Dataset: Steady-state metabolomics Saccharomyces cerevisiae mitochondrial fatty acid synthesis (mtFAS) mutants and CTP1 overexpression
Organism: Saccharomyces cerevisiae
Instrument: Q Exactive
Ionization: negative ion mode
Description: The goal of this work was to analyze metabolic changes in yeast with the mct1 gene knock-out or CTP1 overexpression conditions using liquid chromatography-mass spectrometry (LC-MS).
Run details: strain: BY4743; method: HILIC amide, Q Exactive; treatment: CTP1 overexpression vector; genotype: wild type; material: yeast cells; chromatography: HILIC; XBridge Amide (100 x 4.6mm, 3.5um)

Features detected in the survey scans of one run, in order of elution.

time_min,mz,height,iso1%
1.56,235.074,3.2e6,-
1.56,250.085,3.2e6,-
1.56,145.016,3.1e6,-
1.56,229.084,3.1e6,-
1.56,156.032,2.8e6,-
1.56,167.036,2.8e6,-
1.57,124.015,3.3e6,-
1.57,82.030,4.2e6,-
1.58,158.036,4.8e6,-
1.58,129.034,2.9e6,-
1.59,131.041,3.0e6,-
1.59,82.030,7.2e6,-
1.60,251.148,3.6e6,-
1.60,126.905,8.2e6,-
1.62,106.045,6.1e6,-
1.62,106.037,4.9e6,-
1.65,196.063,9.3e6,-
1.65,82.030,7.1e6,-
1.65,224.094,4.1e6,-
1.65,176.998,3.1e6,-
1.65,134.036,2.1e7,-
1.65,172.063,1.9e7,9
1.65,90.010,1.9e7,-
1.65,116.026,1.8e7,-
1.65,124.052,1.7e7,-
1.65,92.026,1.6e7,5
1.65,198.079,1.6e7,12
1.65,89.015,1.4e7,7
1.65,122.036,1.3e7,-
1.65,213.089,1.2e7,12
1.65,225.089,1.1e7,12
1.65,175.063,1.1e7,10
1.65,156.057,1.1e7,-
1.65,155.037,1.1e7,-
1.65,107.025,1.1e7,-
1.65,210.079,1.0e7,-
1.65,183.068,1.0e7,-
1.65,173.047,1.0e7,-
1.65,142.041,9.1e6,-
1.65,237.089,8.9e6,-
1.65,169.052,8.7e6,-
1.65,93.010,8.6e6,-
1.65,115.030,7.9e6,-
1.65,161.047,7.9e6,-
1.65,187.063,7.8e6,-
1.65,82.041,7.8e6,-
1.65,119.025,7.3e6,-
1.65,189.078,7.3e6,11
1.65,158.047,7.2e6,-
1.65,149.047,7.1e6,-
1.65,211.074,6.9e6,-
1.65,120.021,6.9e6,-
1.65,143.036,6.7e6,-
1.65,147.031,6.6e6,-
1.65,182.047,6.4e6,-
1.65,159.031,6.1e6,-
1.65,170.047,4.9e6,-
1.65,158.036,4.8e6,-
1.65,117.021,4.6e6,-
1.65,223.074,4.4e6,-
1.65,205.073,4.3e6,-
1.65,134.060,4.3e6,-
1.65,200.058,4.2e6,-
1.65,141.021,4.0e6,-
1.65,181.052,4.0e6,-
1.65,104.026,4.0e6,-
1.65,228.089,3.7e6,-
1.65,195.068,3.7e6,-
1.65,172.052,3.7e6,-
1.65,108.021,3.6e6,-
1.65,144.044,3.6e6,-
1.65,222.078,3.3e6,-
1.65,170.073,3.2e6,-
1.65,132.021,3.2e6,-
1.65,204.089,3.1e6,-
1.65,99.020,2.9e6,-
1.67,314.176,7.8e6,16
1.67,239.129,8.3e6,17
1.67,275.094,6.8e6,-
1.68,82.041,6.1e6,-
1.68,81.046,4.8e6,-
1.68,251.105,3.7e6,-
1.68,132.061,3.2e6,-
1.68,141.021,5.3e6,-
1.69,82.030,6.2e6,-
1.69,241.996,3.6e6,23
1.70,300.160,3.6e6,21
1.71,195.139,1.2e7,14
1.71,361.978,2.9e6,-
1.71,915.600,1.6e7,61
1.71,447.134,1.3e7,22
1.71,679.320,8.7e6,47
1.71,134.895,5.6e6,-
1.72,681.297,7.8e6,40
1.73,678.297,1.2e7,16
1.73,249.089,3.6e6,-
1.74,109.041,1.8e7,-
1.74,180.042,6.6e6,-
1.74,199.007,6.1e6,13
1.74,135.971,3.1e6,-
1.75,697.291,3.2e6,41
1.75,229.084,2.9e6,-
1.76,585.329,4.2e6,54
1.76,444.250,5.1e6,-
1.77,90.010,1.8e7,-
1.77,163.063,1.3e7,-
1.77,136.052,1.1e7,-
1.77,184.063,9.0e6,-
1.77,185.083,7.6e6,16
1.77,142.041,7.3e6,-
1.77,212.094,7.0e6,-
1.77,214.074,5.9e6,-
1.77,252.100,5.9e6,-
1.77,81.046,3.6e6,-
1.77,160.063,3.5e6,-
1.77,243.100,3.2e6,-
1.77,264.100,3.2e6,-
1.77,185.047,3.1e6,-
1.77,97.041,3.1e6,-
1.77,158.056,3.0e6,-
1.77,187.074,2.9e6,-
1.77,255.100,2.8e6,-
1.77,146.036,1.4e7,-
1.77,143.037,7.3e6,-
1.77,82.041,7.2e6,-
1.77,200.058,5.8e6,-
1.77,117.021,4.5e6,-
1.77,241.084,3.5e6,-
1.77,123.020,3.3e6,-
1.77,199.063,3.2e6,-
1.77,222.079,3.0e6,-
1.77,226.074,3.0e6,-
1.78,124.992,1.2e7,-
1.78,136.892,9.9e6,-
1.78,149.010,7.7e6,-
1.78,126.905,6.2e6,-
1.78,275.094,4.8e6,-
1.78,443.247,1.6e7,-
1.78,289.181,3.8e6,-
1.78,309.280,2.9e6,-
1.79,82.041,4.4e6,-
1.80,164.084,7.0e6,-
1.80,220.147,4.5e6,-
1.80,295.228,4.0e6,-
1.80,277.144,9.2e6,26
1.80,313.217,6.7e6,22
1.80,235.134,4.0e6,-
1.80,331.228,3.7e6,34
1.80,507.030,3.7e6,-
1.80,457.296,3.5e6,-
1.81,299.026,1.9e7,-
1.81,417.322,1.6e7,35
1.81,297.047,1.6e7,-
1.81,225.008,1.5e7,-
1.81,313.078,1.5e7,14
1.81,221.155,1.5e7,17
1.81,447.064,1.1e7,37
1.81,301.166,1.0e7,-
1.81,269.249,5.5e6,-
1.81,271.910,4.7e6,-
1.81,269.909,4.2e6,-
1.81,433.012,3.8e6,-
1.81,255.219,3.6e6,-
1.81,298.046,3.4e6,-
1.81,74.991,3.2e6,-
1.81,265.911,2.9e6,-
1.81,279.233,1.2e7,19
1.82,248.080,7.5e6,-
1.82,320.271,2.9e6,-
1.83,211.134,5.5e6,-
1.83,630.485,3.6e6,-
1.83,461.186,3.6e6,-
1.83,613.542,6.9e6,34
1.84,611.526,8.9e6,43
1.84,351.185,1.7e7,22
1.84,224.027,1.6e7,-
1.84,433.155,1.2e7,23
1.84,695.453,8.1e6,49
1.84,628.470,6.1e6,38
1.84,240.059,5.8e6,-
1.84,267.233,5.6e6,-
1.84,241.057,5.1e6,-
1.84,341.270,4.9e6,-
1.84,279.124,4.7e6,-
1.84,82.041,3.9e6,-
1.84,300.026,3.4e6,-
1.84,155.072,3.3e6,-
1.84,201.113,3.2e6,-
1.84,697.467,3.2e6,-
1.85,637.408,5.2e6,-
1.85,287.222,3.4e6,-
1.85,126.905,1.9e7,-
1.85,110.958,1.8e7,-
1.85,124.992,1.7e7,-
1.85,134.895,1.6e7,-
1.85,271.909,6.4e6,-
1.85,199.007,5.8e6,-
1.85,269.909,5.5e6,-
1.85,84.951,4.3e6,-
1.85,98.956,4.2e6,-
1.85,135.971,3.0e6,-
1.85,315.936,3.0e6,-
1.85,110.976,2.9e6,-
1.86,283.191,1.2e7,-
1.86,171.103,6.7e6,-
1.86,457.226,4.6e6,-
1.86,299.186,3.6e6,-
1.86,254.207,3.5e6,-
1.86,285.207,1.2e7,25
1.86,318.255,7.9e6,-
1.86,150.067,4.5e6,-
1.86,292.228,4.3e6,-
1.86,294.244,3.6e6,-
1.87,513.122,1.2e7,34
1.87,267.196,1.0e7,28
1.87,241.217,8.0e6,-
1.87,613.338,4.5e6,-
1.87,251.202,4.3e6,-
1.87,312.218,3.3e6,-
1.87,311.223,3.3e6,-
1.87,82.954,7.9e6,-
1.87,389.291,4.3e6,-
1.88,477.182,4.9e6,-
1.88,683.417,4.6e6,37
1.89,239.202,6.8e6,18
1.89,671.444,5.0e6,-
1.89,74.160,4.8e6,-
1.89,228.205,2.1e7,10
1.89,641.406,1.7e7,43
1.89,335.152,7.5e6,61
1.89,159.082,3.3e6,-
1.89,430.195,3.1e6,-
1.90,109.041,1.6e7,-
1.90,449.173,1.8e7,23
1.90,432.288,7.2e6,23
1.90,379.216,6.4e6,-
1.90,227.029,5.4e6,-
1.90,401.142,4.3e6,-
1.90,231.175,2.9e6,-
1.91,163.040,5.5e6,-
1.91,309.171,3.6e6,-
1.92,429.190,1.3e7,-
1.92,261.016,4.6e6,-
1.92,403.139,4.4e6,23
1.92,213.186,4.3e6,-
1.92,165.056,3.7e6,-
1.92,255.224,8.0e6,-
1.92,433.317,3.0e6,-
1.93,613.375,1.7e7,45
1.93,243.196,1.5e7,16
1.93,421.155,7.2e6,-
1.93,448.174,6.0e6,-
1.93,639.405,5.3e6,51
1.93,365.165,3.4e6,-
1.93,367.181,7.1e6,19
1.93,295.228,6.5e6,28
1.93,284.223,4.5e6,-
1.94,431.184,1.3e7,23
1.94,355.168,7.7e6,19
1.94,385.179,1.1e7,20
1.94,225.062,8.9e6,-
1.95,221.155,1.4e7,15
1.95,126.905,7.6e6,-
1.95,234.001,7.3e6,-
1.95,136.892,6.5e6,-
1.95,375.108,5.4e6,22
1.95,156.964,4.1e6,-
1.95,109.041,2.0e7,-
1.95,136.052,6.6e6,-
1.96,129.056,1.4e7,-
1.96,165.041,2.2e7,5
1.96,149.010,8.7e6,-
1.96,185.155,6.2e6,-
1.96,223.061,5.7e6,-
1.96,373.111,5.5e6,-
1.96,343.285,4.6e6,-
1.96,337.134,3.9e6,20
1.96,255.197,3.2e6,-
1.96,323.223,3.0e6,-
1.97,403.189,1.2e7,24
1.97,341.147,5.5e6,19
1.98,225.008,1.1e7,-
1.98,158.061,8.1e6,-
1.98,339.150,8.0e6,-
1.98,305.189,3.8e6,-
1.98,303.173,3.5e6,-
1.98,358.993,3.4e6,-
1.98,109.041,2.2e7,-
1.98,134.895,1.2e7,-
1.98,126.905,5.2e6,-
1.98,82.041,4.9e6,-
1.98,136.892,3.4e6,-
1.99,326.093,5.0e6,24
1.99,215.165,4.0e6,-
1.99,441.337,1.9e7,32
1.99,395.244,1.7e7,24
1.99,585.344,1.5e7,45
1.99,135.046,7.0e6,-
1.99,121.030,4.6e6,-
1.99,285.161,4.4e6,-
1.99,256.192,3.8e6,-
1.99,285.243,3.7e6,-
1.99,472.198,3.4e6,-
1.99,489.213,3.1e6,-
1.99,185.119,2.9e6,-
2.00,136.052,8.0e6,-
2.00,300.026,4.0e6,-
2.00,82.041,4.0e6,-
2.00,82.030,3.8e6,-
2.01,299.026,2.1e7,-
2.01,274.075,5.4e6,-
2.01,241.181,4.6e6,-
2.01,629.169,4.1e6,-
2.01,230.086,3.6e6,-
2.01,293.212,3.1e6,-
2.01,184.044,3.1e6,-
2.02,169.124,2.0e7,13
2.02,209.155,4.9e6,-
2.02,168.103,4.4e6,-
2.02,121.030,4.0e6,-
2.02,238.109,4.0e6,-
2.02,288.226,3.8e6,-
2.02,509.289,3.3e6,-
2.02,158.127,3.3e6,-
2.03,90.010,2.0e7,-
2.03,159.068,1.9e7,9
2.03,172.063,1.8e7,10
2.03,134.036,1.7e7,6
2.03,133.052,1.6e7,-
2.03,92.026,1.4e7,-
2.03,186.079,1.4e7,8
2.03,116.026,1.4e7,-
2.03,122.036,1.3e7,-
2.03,144.057,1.2e7,-
2.03,163.063,1.2e7,-
2.03,124.052,1.2e7,-
2.03,146.036,1.1e7,9
2.03,225.090,1.1e7,11
2.03,213.090,1.1e7,-
2.03,89.015,9.7e6,-
2.03,184.063,9.5e6,-
2.03,155.037,9.3e6,-
2.03,93.010,9.0e6,-
2.03,107.025,8.7e6,-
2.03,136.052,8.1e6,-
2.03,161.047,7.4e6,-
2.03,187.063,7.4e6,-
2.03,196.063,7.3e6,-
2.03,183.068,7.2e6,-
2.03,210.079,7.1e6,-
2.03,156.057,7.0e6,-
2.03,182.047,6.9e6,-
2.03,237.089,6.8e6,-
2.03,149.047,6.8e6,-
2.03,147.032,6.6e6,-
2.03,173.083,6.5e6,-
2.03,119.025,6.5e6,-
2.03,142.041,6.3e6,-
2.03,143.037,6.2e6,-
2.03,185.083,6.2e6,-
2.03,200.094,6.1e6,-
2.03,120.021,6.1e6,-
2.03,169.052,5.9e6,-
2.03,162.068,5.9e6,-
2.03,177.078,5.7e6,-
2.03,158.047,5.7e6,-
2.03,96.057,5.7e6,-
2.03,211.074,5.6e6,-
2.03,160.052,5.3e6,-
2.03,82.041,5.3e6,-
2.03,161.084,5.2e6,-
2.03,108.021,5.2e6,-
2.03,159.031,5.2e6,-
2.03,223.074,5.0e6,-
2.03,141.021,4.7e6,-
2.03,170.047,4.7e6,-
2.03,212.094,4.7e6,-
2.03,252.100,4.6e6,-
2.03,82.030,4.6e6,-
2.03,214.074,4.6e6,-
2.03,115.031,4.6e6,-
2.03,174.079,4.3e6,-
2.03,188.058,4.0e6,-
2.03,158.073,3.9e6,-
2.03,200.058,3.9e6,-
2.03,117.021,3.9e6,-
2.03,239.105,3.6e6,-
2.03,199.063,3.5e6,-
2.03,104.026,3.5e6,-
2.03,181.052,3.4e6,-
2.03,228.089,3.3e6,-
2.03,164.047,3.3e6,-
2.03,190.074,3.2e6,-
2.03,199.074,3.2e6,-
2.03,185.047,3.0e6,-
2.03,241.085,2.9e6,-
2.04,216.089,3.8e6,-
2.04,479.161,1.9e7,-
2.04,315.100,8.5e6,16
2.04,481.257,5.0e6,20
